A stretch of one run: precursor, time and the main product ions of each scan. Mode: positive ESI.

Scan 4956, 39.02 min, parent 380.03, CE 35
VERY STRONG [over 70%]: m/z 311.98
STRONG [30 to 70%]: m/z 311.00
MEDIUM [10 to 30%]: m/z 309.97 / 313.01

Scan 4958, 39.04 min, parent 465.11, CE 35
VERY STRONG [over 70%]: m/z 333.15
WEAK [up to 10%]: m/z 334.13

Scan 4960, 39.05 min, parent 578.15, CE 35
VERY STRONG [over 70%]: m/z 297.97
STRONG [30 to 70%]: m/z 432.87 / 367.23
MEDIUM [10 to 30%]: m/z 431.17 / 462.10 / 416.22 / 392.17
WEAK [up to 10%]: m/z 287.13 / 533.20 / 335.42 / 333.08 / 547.41 / 569.51 / 560.09 / 400.32 / 550.03 / 464.91 / 434.07 / 280.60 / 559.07 / 397.23 / 417.22 / 461.07 / 195.05 / 438.11 / 515.47 / 549.25 / 534.31 / 213.20

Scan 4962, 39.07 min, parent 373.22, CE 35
VERY STRONG [over 70%]: m/z 211.12
MEDIUM [10 to 30%]: m/z 193.11
WEAK [up to 10%]: m/z 175.17 / 135.24 / 119.06

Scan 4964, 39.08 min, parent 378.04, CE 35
VERY STRONG [over 70%]: m/z 309.92
MEDIUM [10 to 30%]: m/z 308.96 / 310.92
WEAK [up to 10%]: m/z 308.03

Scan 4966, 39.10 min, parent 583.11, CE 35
VERY STRONG [over 70%]: m/z 303.04

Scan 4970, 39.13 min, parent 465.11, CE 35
VERY STRONG [over 70%]: m/z 333.14
WEAK [up to 10%]: m/z 334.12

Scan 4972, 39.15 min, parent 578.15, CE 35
VERY STRONG [over 70%]: m/z 298.00
STRONG [30 to 70%]: m/z 433.09
MEDIUM [10 to 30%]: m/z 416.15 / 431.01 / 287.11 / 400.23 / 415.05
WEAK [up to 10%]: m/z 427.05 / 367.32 / 401.23 / 549.20 / 417.22 / 550.30 / 280.24 / 461.21 / 535.85 / 561.12 / 559.37 / 547.53 / 562.60 / 384.94 / 332.20 / 493.88

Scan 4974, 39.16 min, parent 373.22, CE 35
VERY STRONG [over 70%]: m/z 211.09
WEAK [up to 10%]: m/z 193.24 / 175.13 / 135.08 / 327.14

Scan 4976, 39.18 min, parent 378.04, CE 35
VERY STRONG [over 70%]: m/z 310.00
MEDIUM [10 to 30%]: m/z 309.20 / 310.98
WEAK [up to 10%]: m/z 307.99

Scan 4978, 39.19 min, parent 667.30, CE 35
VERY STRONG [over 70%]: m/z 635.15
STRONG [30 to 70%]: m/z 636.15
MEDIUM [10 to 30%]: m/z 452.16 / 510.13
WEAK [up to 10%]: m/z 617.13 / 496.02

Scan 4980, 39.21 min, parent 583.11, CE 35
VERY STRONG [over 70%]: m/z 303.02

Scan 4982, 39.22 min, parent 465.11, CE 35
VERY STRONG [over 70%]: m/z 333.11
WEAK [up to 10%]: m/z 334.03 / 303.16

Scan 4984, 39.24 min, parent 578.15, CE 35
VERY STRONG [over 70%]: m/z 433.03
STRONG [30 to 70%]: m/z 416.14 / 400.17 / 367.21
MEDIUM [10 to 30%]: m/z 549.49 / 297.92 / 287.10 / 431.12 / 417.19 / 547.26 / 532.30 / 548.55 / 432.38 / 533.27 / 550.39 / 415.11 / 559.27 / 335.29 / 560.16
WEAK [up to 10%]: m/z 445.36 / 558.20 / 434.09 / 195.16 / 435.06 / 570.05 / 462.30 / 520.91 / 515.33 / 503.48 / 568.41 / 288.22 / 541.05 / 461.31 / 332.24 / 569.37 / 413.17

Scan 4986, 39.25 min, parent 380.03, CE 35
VERY STRONG [over 70%]: m/z 311.97
STRONG [30 to 70%]: m/z 311.10
MEDIUM [10 to 30%]: m/z 310.08 / 312.92

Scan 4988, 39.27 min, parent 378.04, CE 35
VERY STRONG [over 70%]: m/z 309.92
MEDIUM [10 to 30%]: m/z 309.14 / 310.94
WEAK [up to 10%]: m/z 307.94

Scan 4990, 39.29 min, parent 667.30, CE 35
VERY STRONG [over 70%]: m/z 635.18
STRONG [30 to 70%]: m/z 636.20
MEDIUM [10 to 30%]: m/z 510.11
WEAK [up to 10%]: m/z 452.19 / 617.14 / 495.93

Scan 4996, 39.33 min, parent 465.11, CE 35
VERY STRONG [over 70%]: m/z 333.08
STRONG [30 to 70%]: m/z 303.09
MEDIUM [10 to 30%]: m/z 334.05
WEAK [up to 10%]: m/z 304.12

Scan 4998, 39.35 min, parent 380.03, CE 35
VERY STRONG [over 70%]: m/z 311.98
STRONG [30 to 70%]: m/z 310.98
MEDIUM [10 to 30%]: m/z 309.94
WEAK [up to 10%]: m/z 312.97

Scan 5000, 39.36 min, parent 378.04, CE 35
VERY STRONG [over 70%]: m/z 309.94
MEDIUM [10 to 30%]: m/z 309.12 / 310.93
WEAK [up to 10%]: m/z 307.97

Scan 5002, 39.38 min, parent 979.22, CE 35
VERY STRONG [over 70%]: m/z 501.10

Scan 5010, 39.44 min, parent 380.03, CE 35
VERY STRONG [over 70%]: m/z 311.91
STRONG [30 to 70%]: m/z 310.95
MEDIUM [10 to 30%]: m/z 309.95 / 312.92

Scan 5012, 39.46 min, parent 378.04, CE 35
VERY STRONG [over 70%]: m/z 309.98
MEDIUM [10 to 30%]: m/z 309.26 / 311.00
WEAK [up to 10%]: m/z 307.97

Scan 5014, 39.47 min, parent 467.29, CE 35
VERY STRONG [over 70%]: m/z 305.10 / 387.22
MEDIUM [10 to 30%]: m/z 287.06 / 304.36 / 325.03
WEAK [up to 10%]: m/z 303.16 / 334.20

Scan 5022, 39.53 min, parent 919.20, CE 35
VERY STRONG [over 70%]: m/z 471.05

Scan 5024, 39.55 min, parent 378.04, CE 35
VERY STRONG [over 70%]: m/z 309.91
MEDIUM [10 to 30%]: m/z 308.97 / 310.99
WEAK [up to 10%]: m/z 308.01

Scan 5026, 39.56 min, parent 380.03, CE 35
VERY STRONG [over 70%]: m/z 311.97
STRONG [30 to 70%]: m/z 311.01
MEDIUM [10 to 30%]: m/z 309.97 / 313.07

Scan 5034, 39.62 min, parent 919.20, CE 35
VERY STRONG [over 70%]: m/z 471.08

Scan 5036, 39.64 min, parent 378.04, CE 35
VERY STRONG [over 70%]: m/z 309.96
MEDIUM [10 to 30%]: m/z 309.23 / 310.88
WEAK [up to 10%]: m/z 308.00

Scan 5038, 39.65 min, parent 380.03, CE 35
VERY STRONG [over 70%]: m/z 311.93
STRONG [30 to 70%]: m/z 310.95
MEDIUM [10 to 30%]: m/z 309.90 / 312.92

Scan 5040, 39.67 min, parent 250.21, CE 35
VERY STRONG [over 70%]: m/z 172.98
STRONG [30 to 70%]: m/z 114.97
MEDIUM [10 to 30%]: m/z 117.06 / 174.03
WEAK [up to 10%]: m/z 174.99 / 231.02 / 100.98

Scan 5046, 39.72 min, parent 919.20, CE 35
VERY STRONG [over 70%]: m/z 471.10

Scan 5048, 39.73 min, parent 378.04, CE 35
VERY STRONG [over 70%]: m/z 309.93
MEDIUM [10 to 30%]: m/z 309.15 / 310.94
WEAK [up to 10%]: m/z 307.95

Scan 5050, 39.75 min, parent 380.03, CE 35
VERY STRONG [over 70%]: m/z 311.98
STRONG [30 to 70%]: m/z 311.01
MEDIUM [10 to 30%]: m/z 309.99 / 312.98

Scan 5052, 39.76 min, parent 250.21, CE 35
VERY STRONG [over 70%]: m/z 173.04
STRONG [30 to 70%]: m/z 114.99
MEDIUM [10 to 30%]: m/z 117.05 / 174.06
WEAK [up to 10%]: m/z 175.03 / 231.01 / 101.12

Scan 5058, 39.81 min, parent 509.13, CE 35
VERY STRONG [over 70%]: m/z 347.10

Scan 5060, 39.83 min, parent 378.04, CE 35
VERY STRONG [over 70%]: m/z 309.94
MEDIUM [10 to 30%]: m/z 309.10 / 310.98
WEAK [up to 10%]: m/z 308.07

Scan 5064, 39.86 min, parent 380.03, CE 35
VERY STRONG [over 70%]: m/z 311.92
STRONG [30 to 70%]: m/z 310.96
MEDIUM [10 to 30%]: m/z 309.94 / 313.05

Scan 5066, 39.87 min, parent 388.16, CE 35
VERY STRONG [over 70%]: m/z 335.00
STRONG [30 to 70%]: m/z 230.95
MEDIUM [10 to 30%]: m/z 352.86 / 249.02 / 213.05 / 335.95 / 371.14 / 127.02 / 317.06
WEAK [up to 10%]: m/z 248.26 / 232.03 / 265.96 / 189.06 / 214.16 / 347.02

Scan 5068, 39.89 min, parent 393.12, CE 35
VERY STRONG [over 70%]: m/z 349.17
MEDIUM [10 to 30%]: m/z 350.18
WEAK [up to 10%]: m/z 307.16 / 177.04

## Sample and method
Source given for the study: Lotus japonicus
MS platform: LTQ-FT (Thermo Fisher Scientific)
This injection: tissue: flower; organism: Lotus japonicus; ecotype: B-129
Title: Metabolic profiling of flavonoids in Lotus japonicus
